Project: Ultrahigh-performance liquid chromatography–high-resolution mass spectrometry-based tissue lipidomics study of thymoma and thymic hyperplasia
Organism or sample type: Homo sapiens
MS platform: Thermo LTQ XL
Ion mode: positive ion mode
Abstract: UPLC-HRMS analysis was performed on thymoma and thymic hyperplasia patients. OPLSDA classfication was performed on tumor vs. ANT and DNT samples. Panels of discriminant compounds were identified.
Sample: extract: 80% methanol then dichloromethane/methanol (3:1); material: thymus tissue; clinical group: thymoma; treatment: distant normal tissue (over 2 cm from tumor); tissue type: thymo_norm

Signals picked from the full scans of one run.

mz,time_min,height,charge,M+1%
271.324,1.14,5.6e3,-,-
564.395,1.14,5.0e3,-,-
788.545,1.14,3.9e3,2,150
618.438,1.14,3.8e3,-,-
452.394,1.16,2.5e4,1,22
258.280,1.16,1.1e4,-,-
273.290,1.16,1.0e4,-,-
199.966,1.16,9.7e3,-,-
597.513,1.16,7.2e3,-,-
282.300,1.16,6.7e3,-,-
788.534,1.16,6.5e3,2,90
350.254,1.16,6.5e3,-,-
846.673,1.16,6.3e3,-,-
283.277,1.16,5.5e3,-,-
270.336,1.16,5.2e3,-,-
935.736,1.16,4.9e3,-,-
227.212,1.16,4.9e3,-,-
398.362,1.16,4.8e3,-,-
639.560,1.16,4.4e3,-,-
707.623,1.16,4.3e3,-,-
270.244,1.16,4.3e3,-,-
406.318,1.16,3.6e3,-,-
360.323,1.16,3.1e3,-,-
665.576,1.17,4.0e4,1,40
105.042,1.17,3.1e4,-,-
282.270,1.17,1.5e4,-,-
398.435,1.17,1.3e4,1,24
912.795,1.17,1.2e4,1,70
632.527,1.17,9.4e3,-,-
429.472,1.17,6.1e3,-,-
554.209,1.17,5.6e3,-,-
472.217,1.17,5.2e3,-,-
715.489,1.17,4.8e3,-,-
430.310,1.17,4.4e3,-,-
637.473,1.17,4.4e3,-,-
588.530,1.17,3.5e3,-,-
111.055,1.17,3.1e3,-,-
457.349,1.17,3.1e3,-,-
623.529,1.19,4.0e4,1,40
585.532,1.19,3.3e4,1,36
647.502,1.19,3.3e4,1,40
352.394,1.19,2.2e4,1,21
408.368,1.19,2.0e4,1,17
354.409,1.19,1.7e4,-,-
549.408,1.19,1.5e4,-,-
928.774,1.19,1.3e4,1,59
438.239,1.19,1.2e4,-,-
410.246,1.19,9.9e3,-,-
320.235,1.19,9.5e3,-,-
864.296,1.19,9.3e3,-,-
524.369,1.19,9.3e3,-,-
682.517,1.19,8.2e3,-,-
813.498,1.19,7.5e3,-,-
565.569,1.19,7.4e3,-,-
500.210,1.19,6.4e3,-,-
564.578,1.19,6.2e3,-,-
140.889,1.19,4.9e3,-,-
966.307,1.19,4.7e3,-,-
296.331,1.19,4.3e3,-,-
256.227,1.19,4.3e3,-,-
408.315,1.19,4.1e3,-,-
339.334,1.19,4.0e3,-,-
701.507,1.19,3.9e3,-,-
996.760,1.19,3.7e3,-,-
600.212,1.19,3.4e3,-,-
567.419,1.19,3.3e3,-,-
241.580,1.19,3.3e3,-,-
917.786,1.20,3.8e4,1,61
424.281,1.20,1.3e4,-,-
482.323,1.20,1.0e4,-,-
199.969,1.20,9.9e3,-,-
651.524,1.20,9.6e3,1,48
679.519,1.20,9.2e3,1,43
564.532,1.20,8.8e3,-,-
918.744,1.20,8.6e3,1,73
288.287,1.20,8.4e3,-,-
766.521,1.20,6.3e3,-,-
398.247,1.20,6.2e3,-,-
384.368,1.20,5.6e3,-,-
452.292,1.20,5.6e3,-,-
172.076,1.20,4.8e3,-,-
434.360,1.20,3.4e3,-,-
466.234,1.20,3.3e3,-,-
226.180,1.20,3.2e3,-,-
458.305,1.22,2.5e4,1,30
631.524,1.22,1.7e4,-,-
444.362,1.22,1.6e4,-,-
433.284,1.22,1.5e4,1,29
229.199,1.22,1.5e4,-,-
670.357,1.22,7.2e3,-,-
413.381,1.22,7.1e3,-,-
572.440,1.22,6.4e3,-,-
667.598,1.22,6.3e3,1,49
173.132,1.22,5.3e3,-,-
344.261,1.22,5.3e3,-,-
161.071,1.22,4.3e3,-,-
902.769,1.22,4.3e3,-,-
769.662,1.22,4.2e3,-,-
247.234,1.22,3.7e3,-,-
745.010,1.22,3.5e3,-,-
402.315,1.22,3.2e3,-,-
422.303,1.24,5.1e4,1,15
563.572,1.24,1.7e4,1,45
472.357,1.24,1.4e4,-,-
688.368,1.24,1.4e4,1,44
386.326,1.24,1.2e4,-,-
1198.028,1.24,8.2e3,1,62
367.235,1.24,8.2e3,-,-
338.333,1.24,6.3e3,-,-
785.502,1.24,5.6e3,-,-
665.617,1.24,5.0e3,-,-
913.752,1.24,5.0e3,-,-
504.231,1.24,4.7e3,-,-
434.218,1.24,4.3e3,-,-
297.298,1.24,4.2e3,-,-
199.961,1.24,3.9e3,-,-
198.096,1.25,1.2e4,-,-
532.227,1.25,1.1e4,1,27
199.965,1.25,9.5e3,-,-
282.266,1.25,9.4e3,-,-
366.409,1.25,7.3e3,-,-
587.384,1.25,6.3e3,-,-
799.855,1.25,5.3e3,-,-
546.436,1.27,2.8e4,1,22
412.378,1.27,2.0e4,-,-
364.342,1.27,1.5e4,-,-
767.685,1.27,9.3e3,1,55
610.461,1.27,7.2e3,-,-
209.154,1.27,6.7e3,-,-
491.338,1.27,6.7e3,-,-
384.373,1.27,5.3e3,-,-
789.667,1.27,5.0e3,-,-
453.440,1.27,4.4e3,-,-
410.311,1.27,4.2e3,-,-
320.316,1.28,8.8e3,-,-
445.366,1.28,8.7e3,-,-
589.566,1.28,8.3e3,-,-
308.295,1.28,8.2e3,-,-
767.024,1.28,4.3e3,-,-
835.585,1.28,4.1e3,-,-
265.144,1.28,3.5e3,-,-
722.499,1.28,3.4e3,-,-
384.380,1.28,3.3e3,-,-
296.295,1.30,2.4e4,-,-
384.338,1.30,1.0e4,-,-
629.193,1.30,9.4e3,1,52
461.361,1.30,7.6e3,-,-
468.356,1.30,7.4e3,-,-
443.351,1.30,5.6e3,-,-
628.193,1.32,2.1e4,1,15
631.609,1.32,6.7e3,1,37
355.413,1.32,3.7e3,-,-
618.430,1.32,3.1e3,-,-
457.286,1.32,3.1e3,-,-
105.069,1.32,3.0e3,-,-
394.367,1.34,1.9e4,1,29
474.312,1.34,6.9e3,-,-
430.416,1.34,3.3e3,-,-
356.279,1.35,1.6e4,-,-
384.338,1.35,1.3e4,-,-
199.967,1.35,5.5e3,-,-
429.415,1.35,4.2e3,-,-
502.343,1.35,3.7e3,-,-
791.558,1.35,3.5e3,2,114
814.074,1.35,3.0e3,-,-
426.466,1.37,1.3e4,-,-
467.456,1.37,1.1e4,1,25
286.253,1.37,1.0e4,-,-
334.310,1.37,8.1e3,-,-
561.435,1.37,6.5e3,-,-
769.545,1.37,5.2e3,2,108
231.116,1.37,5.1e3,-,-
296.186,1.37,3.8e3,-,-
322.347,1.37,3.5e3,-,-
466.328,1.37,3.4e3,-,-
700.555,1.37,3.2e3,-,-
678.470,1.37,3.1e3,-,-
125.986,1.39,3.5e4,-,-
237.113,1.39,4.5e3,-,-
409.330,1.40,8.5e3,-,-
747.531,1.40,5.2e3,2,101
579.581,1.40,3.7e3,-,-
446.374,1.42,7.7e3,1,38
198.089,1.42,7.7e3,-,-
117.138,1.42,3.9e3,-,-
725.520,1.44,6.6e3,2,71
343.368,1.46,5.0e3,-,-
136.061,1.46,3.1e3,-,-
681.493,1.47,8.5e3,2,69
703.506,1.47,6.2e3,2,69
704.006,1.47,4.8e3,2,59
612.504,1.47,3.4e3,-,-
218.060,1.47,3.4e3,-,-
368.425,1.49,4.3e4,1,14
744.430,1.49,6.0e3,1,50
460.268,1.49,5.7e3,-,-
172.064,1.49,4.9e3,-,-
324.217,1.49,4.6e3,-,-
659.479,1.51,1.2e4,2,76
716.399,1.51,1.1e4,1,43
198.089,1.51,8.4e3,-,-
160.181,1.51,5.8e3,-,-
429.474,1.51,3.9e3,-,-
146.081,1.51,3.8e3,-,-
145.017,1.51,3.3e3,-,-
232.049,1.51,3.3e3,-,-
182.165,1.51,3.2e3,-,-
324.326,1.54,3.8e4,1,12
637.467,1.54,1.0e4,2,63
457.435,1.54,7.5e3,1,23
328.321,1.54,3.5e3,-,-
615.454,1.56,1.0e4,2,50
682.611,1.56,4.6e3,-,-
383.443,1.56,3.3e3,-,-
565.566,1.58,3.0e4,1,32
102.128,1.58,1.1e4,-,-
384.337,1.58,7.1e3,-,-
540.424,1.58,4.6e3,-,-
684.628,1.60,1.3e4,1,39
621.628,1.60,8.9e3,-,-
622.632,1.60,6.1e3,-,-
801.673,1.60,5.6e3,1,54
447.325,1.60,3.5e3,-,-
500.466,1.60,3.2e3,-,-
710.643,1.61,1.6e4,1,65
301.321,1.61,1.2e4,-,-
512.392,1.61,6.2e3,-,-
549.407,1.61,6.0e3,1,41
646.357,1.61,3.9e3,-,-
368.247,1.61,3.7e3,-,-
368.352,1.61,3.3e3,-,-
460.319,1.61,3.1e3,-,-
425.305,1.63,2.2e4,1,18
332.292,1.63,1.0e4,-,-
426.393,1.63,5.7e3,1,35
550.439,1.63,5.4e3,1,45
105.042,1.63,3.6e3,-,-
591.582,1.65,4.2e4,1,27
122.096,1.65,2.5e4,-,-
340.394,1.65,1.6e4,1,19
198.090,1.65,7.7e3,-,-
547.456,1.65,5.8e3,-,-
486.335,1.65,5.1e3,-,-
392.287,1.67,2.9e4,-,-
648.646,1.67,9.6e3,-,-
394.262,1.67,7.0e3,-,-
571.930,1.67,6.1e3,-,-
199.962,1.67,5.2e3,-,-
193.974,1.67,5.0e3,-,-
638.335,1.67,4.4e3,-,-
102.130,1.67,3.1e3,-,-
672.372,1.68,7.2e3,1,32
256.264,1.68,5.7e3,-,-
429.462,1.68,3.3e3,-,-
190.105,1.68,3.3e3,-,-
571.428,1.70,5.1e3,-,-
700.403,1.70,3.3e3,-,-
288.269,1.72,2.5e4,1,12
194.060,1.72,5.0e3,-,-
549.416,1.72,4.3e3,2,99
382.440,1.74,1.5e4,-,-
262.253,1.74,3.8e3,-,-
336.326,1.76,3.5e4,1,14
198.094,1.76,8.0e3,-,-
490.424,1.76,6.3e3,1,24
199.963,1.76,5.6e3,-,-
527.401,1.76,5.2e3,2,67
484.398,1.76,4.4e3,-,-
480.403,1.76,3.7e3,-,-
565.402,1.77,1.2e4,1,27
645.627,1.77,8.5e3,1,66
336.312,1.79,5.9e3,-,-
505.388,1.79,4.9e3,2,38
307.055,1.79,3.4e3,-,-
267.765,1.81,3.8e3,-,-
429.416,1.81,3.4e3,-,-
371.315,1.81,3.2e3,-,-
125.986,1.83,4.9e4,-,-
647.644,1.83,1.9e4,-,-
355.368,1.83,1.2e4,1,16
187.047,1.83,4.9e3,-,-
213.005,1.84,3.0e3,-,-
199.969,1.86,3.9e3,-,-
540.424,1.86,3.0e3,-,-
479.372,1.88,7.6e3,1,24
151.061,1.88,5.5e3,-,-
524.429,1.88,4.8e3,-,-
130.086,1.90,7.9e3,-,-
178.159,1.90,3.2e3,-,-
368.424,1.92,1.0e4,1,21
518.171,1.92,6.9e3,1,32
407.385,1.93,1.4e4,1,18
199.966,1.93,4.2e3,-,-
273.765,1.93,4.1e3,-,-
396.455,1.95,1.0e4,1,28
231.116,1.95,5.5e3,-,-
546.520,1.95,4.2e3,1,54
125.986,1.97,5.0e4,-,-
434.304,1.97,1.2e4,1,26
131.118,1.99,5.4e3,-,-
168.123,2.01,6.2e3,-,-
518.375,2.02,4.1e4,1,31
490.343,2.02,2.3e4,1,26
151.035,2.02,2.0e4,-,-
473.316,2.02,5.0e3,-,-
934.639,2.04,1.5e4,1,57
198.091,2.04,6.8e3,-,-
521.116,2.04,3.1e3,-,-
130.159,2.06,3.0e4,-,-
171.992,2.06,1.1e4,-,-
566.174,2.06,4.2e3,1,37
508.434,2.06,3.9e3,-,-
126.055,2.08,7.9e3,-,-
270.207,2.08,4.5e3,-,-
962.669,2.08,4.3e3,1,84
463.377,2.08,4.2e3,-,-
429.419,2.08,3.1e3,-,-
422.398,2.10,5.4e3,-,-
110.008,2.11,3.0e3,-,-
157.134,2.13,5.5e3,-,-
151.096,2.13,4.2e3,-,-
104.107,2.15,2.9e4,-,-
436.414,2.15,2.4e4,1,21
231.971,2.15,6.4e3,-,-
256.176,2.15,4.0e3,-,-
702.212,2.15,3.3e3,-,-
125.986,2.17,5.3e4,-,-
103.123,2.17,4.1e4,-,-
125.107,2.17,3.1e4,-,-
115.123,2.17,2.0e4,-,-
195.123,2.17,7.9e3,-,-
168.123,2.17,5.2e3,-,-
199.963,2.19,4.5e3,-,-
495.487,2.21,4.1e3,-,-
429.419,2.22,3.5e3,-,-
586.467,2.22,3.2e3,-,-
340.357,2.24,2.5e4,1,20
152.070,2.24,6.6e3,-,-
532.186,2.24,3.2e3,-,-
429.462,2.24,3.1e3,-,-
218.060,2.26,3.5e3,-,-
199.964,2.28,4.5e3,-,-
371.399,2.30,6.9e3,-,-
209.097,2.30,3.3e3,-,-
142.026,2.31,2.7e4,-,-
134.987,2.35,8.1e3,-,-
384.336,2.35,7.9e3,-,-
198.094,2.35,6.6e3,-,-
485.466,2.35,3.8e3,-,-
184.073,2.37,3.6e4,-,-
410.317,2.39,9.6e3,1,25
250.956,2.41,5.3e4,-,-
110.008,2.41,3.0e3,-,-
267.983,2.42,1.1e4,-,-
198.090,2.42,7.2e3,-,-
199.967,2.42,3.5e3,-,-
259.966,2.44,7.5e3,-,-
640.534,2.44,3.7e3,-,-
274.018,2.44,3.1e3,-,-
452.383,2.48,7.4e3,-,-
516.425,2.48,5.6e3,1,35
411.474,2.48,5.2e3,-,-
117.102,2.48,4.1e3,-,-
178.037,2.48,4.0e3,-,-
429.421,2.48,3.8e3,-,-
488.393,2.50,4.4e3,-,-
457.398,2.50,3.3e3,-,-
125.986,2.51,4.9e4,-,-
352.357,2.51,2.0e4,1,19
596.508,2.51,3.2e3,-,-
410.472,2.55,3.4e4,-,-
429.392,2.57,4.3e3,-,-
338.332,2.59,4.4e3,-,-
166.086,2.59,4.3e3,-,-
429.466,2.59,3.4e3,-,-
199.962,2.61,5.1e3,-,-
429.395,2.61,4.9e3,-,-
588.288,2.61,3.1e3,-,-
649.660,2.62,3.4e4,1,35
312.326,2.62,1.4e4,1,18
340.321,2.62,9.2e3,1,19
366.322,2.62,4.7e3,-,-
647.643,2.62,3.8e3,1,48
721.680,2.62,3.4e3,-,-
355.368,2.64,4.5e4,1,14
360.323,2.64,7.9e3,-,-
422.294,2.64,7.7e3,1,34
514.367,2.64,4.6e3,1,40
678.684,2.64,3.3e3,-,-
500.424,2.64,3.0e3,-,-
198.090,2.66,7.0e3,-,-
484.472,2.68,4.4e4,1,17
383.400,2.68,3.2e4,1,17
429.460,2.68,3.3e3,-,-
454.424,2.68,3.1e3,-,-
199.963,2.69,5.2e3,-,-
799.844,2.69,3.2e3,-,-
429.416,2.71,5.3e3,-,-
238.144,2.73,4.5e4,1,8
384.336,2.75,9.6e3,-,-
